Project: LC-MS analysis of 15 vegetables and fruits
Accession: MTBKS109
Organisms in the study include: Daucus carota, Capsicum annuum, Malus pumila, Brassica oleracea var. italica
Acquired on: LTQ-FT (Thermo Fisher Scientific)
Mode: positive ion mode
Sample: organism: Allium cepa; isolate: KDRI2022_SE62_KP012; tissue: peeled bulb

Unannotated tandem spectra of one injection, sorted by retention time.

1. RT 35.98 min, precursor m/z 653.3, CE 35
232.2 | 341
278.0 | 589
295.1 | 9999
340.1 | 113
357.0 | 113
359.1 | 236
409.0 | 128
475.8 | 204
506.2 | 162
524.1 | 405
531.4 | 144
538.6 | 113
560.5 | 159
563.2 | 246
609.3 | 140
620.6 | 148
634.9 | 305
641.5 | 241

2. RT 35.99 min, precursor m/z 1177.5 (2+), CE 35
778.8 | 8300
864.3 | 3044
1029.7 | 9999
1228.6 | 2597

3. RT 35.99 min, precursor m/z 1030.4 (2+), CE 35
658.2 | 6415
660.4 | 3257
680.2 | 2198
736.9 | 4672
783.1 | 5668
831.5 | 2395
880.6 | 6850
1005.4 | 9999
1166.3 | 2197
1181.0 | 8857

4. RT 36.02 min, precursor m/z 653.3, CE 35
229.3 | 155
277.5 | 123
278.2 | 191
295.1 | 9999
359.2 | 109
516.2 | 195
538.1 | 126
562.5 | 120
563.1 | 246
600.4 | 120
624.5 | 127
630.4 | 556
635.5 | 486

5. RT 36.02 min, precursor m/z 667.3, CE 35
286.9 | 332
295.1 | 9999
349.1 | 475
359.3 | 309
373.1 | 665
437.0 | 498
454.0 | 227
481.5 | 396
501.2 | 309
502.2 | 475
511.4 | 249
577.4 | 226
607.2 | 615
623.4 | 252
646.1 | 663
649.4 | 982
655.6 | 381
657.9 | 497

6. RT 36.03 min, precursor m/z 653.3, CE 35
287.2 | 285
295.3 | 182
296.0 | 298
395.2 | 9999
396.2 | 139
506.2 | 1335
507.3 | 220
524.2 | 7963
525.2 | 1010
561.2 | 309
579.5 | 139
589.0 | 254
592.7 | 414
606.4 | 161
607.7 | 171
618.1 | 397
636.2 | 1075
640.4 | 129

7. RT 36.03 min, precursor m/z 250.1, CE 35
104.8 | 142
121.9 | 9999
128.9 | 2267
170.0 | 102
175.8 | 105
186.2 | 334
203.8 | 173
216.1 | 1225
222.1 | 198
226.6 | 118
231.5 | 189
232.2 | 490
232.8 | 141

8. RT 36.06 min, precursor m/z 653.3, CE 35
267.4 | 203
295.2 | 9999
359.1 | 141
470.7 | 104
610.4 | 219
634.2 | 118
642.0 | 121

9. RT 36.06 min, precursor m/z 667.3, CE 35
232.1 | 307
281.9 | 211
283.3 | 243
295.2 | 9999
371.8 | 278
373.0 | 948
464.4 | 258
486.2 | 282
505.2 | 230
523.0 | 386
537.0 | 335
555.4 | 384
571.3 | 345
596.5 | 232
613.0 | 242
631.4 | 425
637.8 | 258
644.1 | 690

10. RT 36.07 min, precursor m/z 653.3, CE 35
295.1 | 131
296.1 | 256
377.1 | 117
378.2 | 329
395.2 | 9833
449.1 | 132
506.1 | 1327
507.2 | 551
508.4 | 167
524.2 | 9999
525.1 | 954
579.1 | 117
618.4 | 155
634.0 | 210
636.3 | 1741
637.5 | 108
646.3 | 126

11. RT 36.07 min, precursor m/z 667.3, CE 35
295.2 | 9999
296.1 | 3806
313.1 | 2480
326.1 | 2912
432.9 | 9911
505.5 | 1418
521.4 | 2466
539.2 | 5229
562.9 | 2307
576.2 | 1340
591.1 | 793
632.1 | 2091
649.2 | 2130
650.3 | 8305

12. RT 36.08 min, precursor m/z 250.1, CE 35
105.0 | 105
121.9 | 9999
129.0 | 2107
140.0 | 110
146.0 | 224
160.1 | 152
170.0 | 188
177.9 | 244
180.1 | 162
214.1 | 267
216.0 | 2055
221.1 | 185
222.1 | 240
232.0 | 1567
233.1 | 110

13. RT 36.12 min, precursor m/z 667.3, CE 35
185.8 | 276
232.1 | 673
283.1 | 254
295.1 | 9999
371.8 | 358
373.1 | 486
450.1 | 336
454.1 | 539
500.4 | 440
504.3 | 320
537.1 | 686
538.3 | 491
576.1 | 396
601.3 | 217
631.1 | 396
649.3 | 721
650.0 | 238
657.8 | 256

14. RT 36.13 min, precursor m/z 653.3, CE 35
295.2 | 133
395.2 | 9999
449.2 | 256
506.2 | 1122
507.2 | 360
524.2 | 9149
525.1 | 755
579.2 | 291
636.3 | 1152
641.8 | 115

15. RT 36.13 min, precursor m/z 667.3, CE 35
295.0 | 9999
296.0 | 8110
344.3 | 2279
389.0 | 1082
409.4 | 4365
492.4 | 3794
497.3 | 3618
505.5 | 2272
507.3 | 2575
521.5 | 1493
539.3 | 2978
578.5 | 2968
590.7 | 3405
624.5 | 2973
630.7 | 5258
650.5 | 6132

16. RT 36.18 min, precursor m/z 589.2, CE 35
166.1 | 307
202.2 | 174
219.1 | 405
232.0 | 434
251.1 | 229
251.8 | 161
278.0 | 249
295.1 | 9999
352.3 | 110
460.0 | 2910
473.3 | 111
514.2 | 549
570.2 | 378
570.9 | 289
572.5 | 107

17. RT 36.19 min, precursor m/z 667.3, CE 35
251.0 | 3403
295.1 | 6591
296.2 | 8183
308.3 | 981
363.2 | 1039
465.4 | 1848
489.8 | 1442
497.2 | 3127
520.7 | 2322
535.4 | 1035
539.3 | 4296
562.4 | 3598
565.1 | 1212
637.7 | 1169
650.2 | 1560
651.4 | 2773
659.0 | 9999
660.6 | 980

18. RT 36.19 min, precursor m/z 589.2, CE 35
165.1 | 605
233.0 | 1136
295.1 | 5707
296.1 | 7123
356.1 | 674
392.2 | 1240
393.2 | 841
427.4 | 726
455.1 | 911
460.0 | 728
461.0 | 3877
505.2 | 1473
515.0 | 1171
542.2 | 3723
549.4 | 1365
557.2 | 2029
572.2 | 9999
580.2 | 1247

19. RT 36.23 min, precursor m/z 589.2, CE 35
166.0 | 686
208.1 | 475
219.0 | 486
281.9 | 410
295.2 | 9999
357.7 | 334
377.0 | 366
407.1 | 387
427.3 | 589
460.2 | 4453
514.1 | 327
521.7 | 645
545.5 | 758
552.9 | 305
564.4 | 832
568.1 | 976
571.2 | 791
579.6 | 380

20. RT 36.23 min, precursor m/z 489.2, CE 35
157.2 | 578
158.0 | 1532
175.0 | 9999
181.9 | 968
209.8 | 977
228.0 | 2329
269.1 | 864
287.1 | 625
296.9 | 1234
311.1 | 730
314.9 | 3964
328.2 | 4992
346.2 | 3759
411.2 | 616
415.3 | 3838
427.3 | 743
453.2 | 1929
471.2 | 9355

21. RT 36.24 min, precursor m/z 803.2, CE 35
275.2 | 395
317.1 | 7099
445.2 | 359
479.2 | 8754
549.4 | 2243
558.0 | 365
641.0 | 9999
667.4 | 865
674.1 | 7363
687.2 | 1120
704.4 | 772
705.2 | 363
706.5 | 1736
728.1 | 994
732.0 | 758
759.8 | 1953
768.4 | 1445
785.2 | 5058

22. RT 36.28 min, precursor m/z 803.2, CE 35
317.1 | 7167
341.3 | 1071
383.1 | 730
469.4 | 524
479.1 | 9999
599.0 | 1135
640.9 | 6908
654.7 | 818
656.2 | 706
674.2 | 1805
704.8 | 620
705.8 | 636
721.2 | 1511
722.1 | 1312
759.5 | 2663
770.0 | 4209
781.5 | 1849
785.3 | 501

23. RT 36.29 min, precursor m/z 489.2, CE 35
158.1 | 1278
175.0 | 9999
182.1 | 1033
210.0 | 968
228.0 | 2005
269.2 | 780
287.1 | 897
297.0 | 1256
311.0 | 1394
315.1 | 3584
328.2 | 4387
346.3 | 3418
411.4 | 649
415.3 | 4548
427.2 | 1388
453.2 | 1399
471.2 | 8402
472.3 | 550

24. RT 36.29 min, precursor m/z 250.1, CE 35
104.9 | 165
121.9 | 9999
128.9 | 2298
170.1 | 153
186.0 | 253
204.0 | 277
216.0 | 1226
220.9 | 140
222.1 | 220
232.0 | 1122
233.0 | 124

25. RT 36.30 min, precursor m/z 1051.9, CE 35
970.5 | 751
977.0 | 1229
993.0 | 1499
997.8 | 1337
1000.5 | 948
1012.2 | 1131
1016.7 | 5014
1023.0 | 2309
1024.3 | 2700
1025.4 | 9999
1026.0 | 6132
1026.9 | 988
1028.0 | 6445
1028.6 | 1126
1033.0 | 2146
1033.8 | 901
1035.9 | 799
1038.2 | 977

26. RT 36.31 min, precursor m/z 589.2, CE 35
202.1 | 919
207.9 | 345
225.8 | 601
251.1 | 383
295.1 | 8022
322.3 | 358
344.1 | 423
356.9 | 323
373.8 | 734
427.2 | 429
452.0 | 489
460.1 | 9999
490.0 | 1319
507.0 | 917
514.2 | 1808
522.3 | 592
553.0 | 1289
571.3 | 1227

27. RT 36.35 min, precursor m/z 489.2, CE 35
158.0 | 1753
175.1 | 9999
182.1 | 630
210.2 | 476
228.1 | 1632
261.2 | 512
286.9 | 786
296.9 | 904
300.2 | 656
315.0 | 4282
327.1 | 923
328.3 | 4707
346.2 | 2978
411.3 | 915
415.3 | 3781
427.3 | 761
453.2 | 1811
471.2 | 7743

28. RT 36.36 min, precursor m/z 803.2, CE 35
317.2 | 1177
410.4 | 883
478.9 | 9999
487.7 | 1983
524.2 | 1008
538.3 | 1144
539.4 | 2590
614.2 | 798
617.6 | 1322
640.9 | 1827
674.1 | 2069
682.4 | 1267
705.5 | 1284
728.2 | 1907
732.3 | 1484
759.0 | 1318
759.7 | 4470
785.1 | 3364

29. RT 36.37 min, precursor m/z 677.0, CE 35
367.2 | 2612
417.5 | 3774
447.1 | 2231
456.0 | 2688
466.9 | 2617
492.9 | 3750
500.3 | 2868
514.8 | 2612
521.6 | 3508
528.4 | 3916
537.5 | 3186
547.3 | 9999
548.1 | 4521
569.4 | 2946
587.1 | 3596
650.0 | 6425
658.4 | 3845
659.5 | 8627

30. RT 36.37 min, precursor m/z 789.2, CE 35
262.2 | 1610
303.1 | 9999
405.1 | 1005
465.2 | 4973
473.9 | 1390
480.2 | 1784
506.2 | 1521
555.2 | 1450
618.4 | 2480
627.0 | 4853
642.1 | 1817
644.3 | 1828
660.1 | 1393
669.0 | 1521
684.4 | 1523
765.5 | 2890
768.4 | 1318
771.3 | 3786

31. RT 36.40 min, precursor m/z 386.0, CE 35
209.0 | 908
239.8 | 936
257.0 | 9999
293.0 | 108
311.1 | 944
367.1 | 143
368.1 | 230

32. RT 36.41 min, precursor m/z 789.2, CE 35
299.3 | 1254
303.1 | 9647
373.5 | 1324
447.3 | 3203
465.1 | 9999
482.2 | 1968
507.2 | 1306
572.4 | 1611
607.8 | 1955
609.1 | 1754
626.8 | 6625
627.5 | 1258
660.0 | 1742
667.9 | 4726
708.2 | 1557
717.4 | 1609
765.3 | 1255
778.4 | 4255

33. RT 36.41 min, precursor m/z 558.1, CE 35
177.0 | 179
209.0 | 232
279.0 | 406
289.0 | 303
306.8 | 296
321.0 | 3359
339.0 | 2788
340.1 | 584
380.1 | 663
393.1 | 644
418.2 | 213
429.0 | 9999
450.1 | 290
468.1 | 3069
469.0 | 2281
483.0 | 2199
495.0 | 390
540.0 | 807

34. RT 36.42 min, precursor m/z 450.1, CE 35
231.1 | 1203
273.1 | 278
321.0 | 334
360.1 | 9999
432.2 | 122

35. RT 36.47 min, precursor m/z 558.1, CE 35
208.5 | 168
251.0 | 288
289.1 | 320
306.9 | 460
321.1 | 2666
339.1 | 2517
340.1 | 684
380.1 | 657
393.2 | 640
394.0 | 209
411.1 | 262
429.0 | 9999
450.3 | 313
468.0 | 3359
469.1 | 2566
483.0 | 1853
494.9 | 321
540.1 | 563

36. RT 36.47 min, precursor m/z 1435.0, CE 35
736.4 | 9999
786.1 | 2510
1274.1 | 6078
1338.1 | 3506
1370.3 | 2890
1375.0 | 2479
1388.9 | 2566
1392.9 | 2402
1393.7 | 2588
1401.4 | 2422
1409.7 | 3093
1410.5 | 2739
1411.9 | 3034
1412.7 | 4267
1414.2 | 3147
1416.2 | 4350
1416.9 | 7875
1418.1 | 2311

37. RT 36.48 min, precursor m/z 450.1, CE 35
231.0 | 1114
273.1 | 327
321.0 | 381
360.0 | 9999

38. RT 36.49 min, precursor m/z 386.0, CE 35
143.0 | 116
208.9 | 743
240.0 | 763
257.0 | 9999
292.9 | 107
311.0 | 1194
367.9 | 275

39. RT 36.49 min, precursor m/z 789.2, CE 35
302.5 | 4099
303.2 | 7695
344.8 | 3335
450.0 | 762
464.6 | 1457
465.2 | 9999
489.3 | 802
592.6 | 1088
626.8 | 8388
651.6 | 2173
660.0 | 869
676.7 | 652
681.1 | 1665
686.4 | 617
746.5 | 3156
753.1 | 1304
754.6 | 1340
760.6 | 692

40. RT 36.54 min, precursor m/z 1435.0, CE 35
707.8 | 1609
727.6 | 1167
736.5 | 5673
1265.1 | 2309
1274.2 | 4982
1357.1 | 1560
1370.4 | 1634
1375.2 | 1177
1389.2 | 2646
1392.7 | 1922
1397.7 | 1423
1398.6 | 1431
1401.6 | 2213
1406.6 | 1152
1407.9 | 1465
1412.1 | 3596
1414.4 | 3774
1416.8 | 9999

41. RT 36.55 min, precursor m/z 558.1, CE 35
208.9 | 369
289.1 | 497
307.1 | 459
321.1 | 2197
339.1 | 2561
340.1 | 889
380.1 | 803
393.0 | 433
394.1 | 253
411.1 | 180
418.1 | 187
429.0 | 9999
450.1 | 297
468.1 | 3369
469.0 | 2754
483.0 | 2030
495.0 | 276
540.1 | 481

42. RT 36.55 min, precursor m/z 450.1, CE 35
231.0 | 1232
273.1 | 256
321.1 | 450
342.1 | 124
360.1 | 9999

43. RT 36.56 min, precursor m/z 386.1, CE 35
209.0 | 958
239.9 | 734
256.9 | 9999
311.1 | 976
368.1 | 233

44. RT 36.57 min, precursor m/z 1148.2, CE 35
707.6 | 2138
736.2 | 4223
858.4 | 2217
886.4 | 2256
906.2 | 1997
915.0 | 5380
935.2 | 3239
943.5 | 2141
944.7 | 3662
963.6 | 4338
972.2 | 9999
1063.3 | 2917
1093.1 | 3181
1097.5 | 2507
1114.6 | 2873
1125.7 | 2846
1131.7 | 6323
1133.9 | 4843

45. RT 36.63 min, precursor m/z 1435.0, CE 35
736.3 | 7856
972.1 | 1743
1273.9 | 5873
1274.7 | 2240
1338.1 | 2152
1375.2 | 1781
1388.6 | 2646
1398.0 | 3598
1401.7 | 4148
1402.9 | 2106
1404.1 | 2676
1406.8 | 1666
1410.0 | 5869
1411.9 | 3596
1412.6 | 5112
1414.2 | 2539
1416.2 | 4887
1417.0 | 9999

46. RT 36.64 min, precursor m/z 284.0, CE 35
88.9 | 294
94.9 | 379
122.0 | 483
135.1 | 455
149.0 | 334
153.8 | 2175
171.8 | 260
177.1 | 579
178.1 | 260
222.2 | 406
223.2 | 1191
236.1 | 377
238.3 | 1321
239.2 | 1633
247.3 | 541
248.3 | 337
265.4 | 8866
266.1 | 9999

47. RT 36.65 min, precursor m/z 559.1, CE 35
289.1 | 366
307.1 | 335
321.0 | 1658
322.1 | 315
339.0 | 1695
340.0 | 795
380.1 | 446
393.0 | 284
394.1 | 271
429.0 | 9999
430.1 | 2258
468.1 | 2423
469.0 | 3059
470.1 | 604
483.0 | 1861
484.1 | 511
540.1 | 540
541.0 | 289

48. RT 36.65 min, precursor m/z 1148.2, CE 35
629.3 | 4118
639.4 | 2724
707.8 | 2590
736.5 | 5473
844.0 | 4585
943.5 | 6147
963.3 | 4360
972.2 | 9999
973.0 | 3833
985.8 | 2389
1053.4 | 2915
1058.3 | 2110
1062.4 | 2353
1087.4 | 3288
1107.6 | 7245
1111.2 | 2766
1115.3 | 2358
1129.3 | 2119

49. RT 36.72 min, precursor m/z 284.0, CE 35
121.9 | 283
136.0 | 220
153.8 | 1582
171.7 | 237
177.0 | 464
179.1 | 299
222.4 | 322
223.1 | 692
224.2 | 508
238.1 | 247
239.1 | 1110
242.1 | 236
247.3 | 406
248.1 | 328
256.2 | 360
265.2 | 4333
266.0 | 9999
266.9 | 371

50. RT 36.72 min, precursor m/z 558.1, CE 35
208.9 | 355
289.2 | 345
321.0 | 1534
322.1 | 399
339.0 | 2759
340.0 | 1301
380.1 | 521
393.0 | 271
429.0 | 9999
430.1 | 2878
451.0 | 300
468.0 | 3064
469.1 | 3137
470.0 | 613
483.0 | 1894
484.1 | 381
540.0 | 389
541.0 | 294

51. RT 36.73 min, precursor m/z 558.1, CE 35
321.1 | 918
321.9 | 572
323.0 | 747
339.0 | 1451
340.1 | 1382
341.0 | 3169
342.0 | 424
429.0 | 2359
430.0 | 6118
431.1 | 9999
468.1 | 1269
469.1 | 2968
470.0 | 3186
470.9 | 1493
484.0 | 1506
485.1 | 2563
541.1 | 665
542.1 | 649

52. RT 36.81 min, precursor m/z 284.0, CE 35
95.0 | 261
123.0 | 319
136.0 | 243
153.9 | 2413
177.1 | 553
213.3 | 336
220.3 | 243
222.1 | 447
223.1 | 1450
224.1 | 296
238.1 | 233
239.1 | 1182
240.2 | 344
247.2 | 344
256.0 | 424
265.3 | 6205
266.0 | 9999
267.2 | 438

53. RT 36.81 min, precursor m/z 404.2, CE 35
179.9 | 318
187.1 | 102
207.0 | 2140
225.0 | 9999
241.8 | 391
261.4 | 105
272.0 | 233
299.3 | 108
314.0 | 248
315.1 | 116
330.6 | 145
339.5 | 525
364.3 | 106
373.1 | 216
386.1 | 1136
386.9 | 179
391.4 | 162

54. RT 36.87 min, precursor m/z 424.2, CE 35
120.0 | 121
166.0 | 1894
167.0 | 695
232.1 | 115
278.2 | 197
295.1 | 9999
296.1 | 4082
407.2 | 120

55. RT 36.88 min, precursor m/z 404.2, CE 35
166.9 | 118
175.0 | 172
180.0 | 333
207.0 | 2385
225.0 | 9999
241.8 | 127
288.5 | 127
314.0 | 294
331.1 | 254
339.5 | 515
353.5 | 136
356.8 | 143
358.5 | 511
360.2 | 133
376.5 | 204
385.2 | 287
386.3 | 1269
392.4 | 266

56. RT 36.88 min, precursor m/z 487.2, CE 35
217.0 | 287
277.3 | 241
291.2 | 177
325.2 | 2153
339.0 | 406
358.1 | 193
397.3 | 1341
404.9 | 844
425.1 | 142
425.8 | 142
441.0 | 9999
451.1 | 359
459.0 | 150
464.4 | 214
465.0 | 162
469.3 | 180
470.0 | 312
478.7 | 172

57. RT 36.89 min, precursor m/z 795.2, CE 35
331.7 | 148
409.2 | 9999
507.6 | 203
526.3 | 100
583.2 | 224
597.1 | 177
633.7 | 105
750.5 | 162
751.5 | 459
759.2 | 151
777.1 | 257

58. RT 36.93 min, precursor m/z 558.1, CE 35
209.0 | 170
231.0 | 133
289.1 | 253
307.0 | 296
321.0 | 3103
326.0 | 146
339.1 | 6127
340.1 | 376
380.1 | 394
393.1 | 488
411.1 | 124
429.0 | 9999
450.1 | 318
468.0 | 3610
469.0 | 1431
483.1 | 1659
495.1 | 211
540.0 | 557

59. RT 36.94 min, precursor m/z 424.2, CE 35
120.0 | 121
166.0 | 1763
167.0 | 232
278.1 | 157
295.1 | 9999
296.1 | 1427

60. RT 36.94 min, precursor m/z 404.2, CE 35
180.0 | 460
192.0 | 171
207.1 | 2624
225.0 | 9999
241.2 | 369
314.0 | 417
316.1 | 225
329.1 | 204
339.7 | 1267
358.0 | 268
359.2 | 461
360.0 | 537
373.9 | 302
385.2 | 219
386.3 | 1969
387.3 | 256
394.8 | 343
396.3 | 230

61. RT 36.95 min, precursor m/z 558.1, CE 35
289.2 | 254
307.0 | 270
321.1 | 3437
322.1 | 497
339.1 | 4419
340.1 | 899
380.1 | 348
393.1 | 513
394.1 | 190
429.0 | 9999
430.0 | 1372
450.1 | 338
468.0 | 3337
469.0 | 1651
470.1 | 244
483.0 | 1589
484.1 | 280
540.0 | 514

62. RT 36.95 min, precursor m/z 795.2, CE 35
247.3 | 144
337.1 | 227
409.2 | 9999
423.4 | 111
424.3 | 184
553.1 | 155
633.1 | 359
736.0 | 295
746.0 | 100
777.9 | 635

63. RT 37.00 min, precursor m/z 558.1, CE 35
208.9 | 336
256.1 | 236
257.2 | 198
289.2 | 258
307.1 | 358
321.0 | 5263
325.9 | 211
339.0 | 4440
340.0 | 465
380.1 | 435
393.0 | 699
429.0 | 9999
450.1 | 460
468.0 | 4216
469.1 | 1730
483.0 | 2281
495.0 | 318
540.0 | 471

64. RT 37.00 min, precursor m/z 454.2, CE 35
235.0 | 1027
277.1 | 593
325.1 | 626
346.2 | 150
364.1 | 9999

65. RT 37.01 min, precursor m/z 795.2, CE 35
378.0 | 159
397.3 | 202
409.1 | 9999
500.1 | 239
551.2 | 155
556.1 | 248
602.1 | 250
625.6 | 334
635.1 | 109
688.0 | 164
754.1 | 229
758.9 | 749
777.6 | 176
784.0 | 442

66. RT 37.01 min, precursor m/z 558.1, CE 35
321.0 | 3706
322.1 | 2676
323.0 | 6161
339.0 | 2208
340.1 | 2365
341.0 | 5268
395.1 | 1265
429.1 | 2468
430.1 | 6093
431.0 | 9999
452.2 | 519
468.0 | 1910
469.1 | 2712
470.1 | 5703
471.0 | 1874
484.1 | 1183
485.1 | 3291
542.1 | 868

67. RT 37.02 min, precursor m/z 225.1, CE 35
207.0 | 9999

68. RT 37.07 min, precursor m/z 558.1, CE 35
208.9 | 371
231.1 | 269
256.1 | 409
289.2 | 340
307.0 | 548
321.1 | 9062
339.0 | 4565
340.1 | 576
380.0 | 790
393.1 | 1248
394.0 | 232
429.0 | 9999
450.1 | 510
468.1 | 5624
469.0 | 2130
483.0 | 3210
494.9 | 426
540.0 | 670

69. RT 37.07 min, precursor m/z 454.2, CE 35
235.0 | 1143
277.1 | 554
325.1 | 618
346.1 | 109
364.2 | 9999

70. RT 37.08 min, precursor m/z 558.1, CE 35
307.0 | 699
321.1 | 5820
322.1 | 4934
323.1 | 7929
339.0 | 2021
340.1 | 2766
341.0 | 3410
342.0 | 860
395.1 | 1543
429.1 | 2649
430.1 | 7167
431.0 | 9999
468.0 | 2054
469.0 | 4123
470.0 | 6288
471.0 | 2507
484.0 | 2284
485.1 | 3899

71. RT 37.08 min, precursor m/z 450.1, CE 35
161.9 | 567
198.9 | 719
289.0 | 656
342.1 | 720
360.1 | 9999
432.2 | 706
433.2 | 113

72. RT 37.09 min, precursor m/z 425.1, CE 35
120.0 | 120
166.0 | 1964
167.0 | 191
232.1 | 111
278.1 | 162
295.1 | 9999
296.1 | 1378
406.2 | 113

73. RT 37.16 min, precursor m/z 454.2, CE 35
235.0 | 1058
277.1 | 649
325.1 | 639
346.2 | 161
364.1 | 9999

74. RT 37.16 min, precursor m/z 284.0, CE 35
121.9 | 126
135.0 | 143
153.2 | 190
153.9 | 1754
171.9 | 214
177.0 | 115
205.0 | 115
223.2 | 346
224.1 | 241
238.1 | 169
239.2 | 428
241.1 | 126
247.2 | 242
248.1 | 113
256.1 | 228
265.8 | 9999
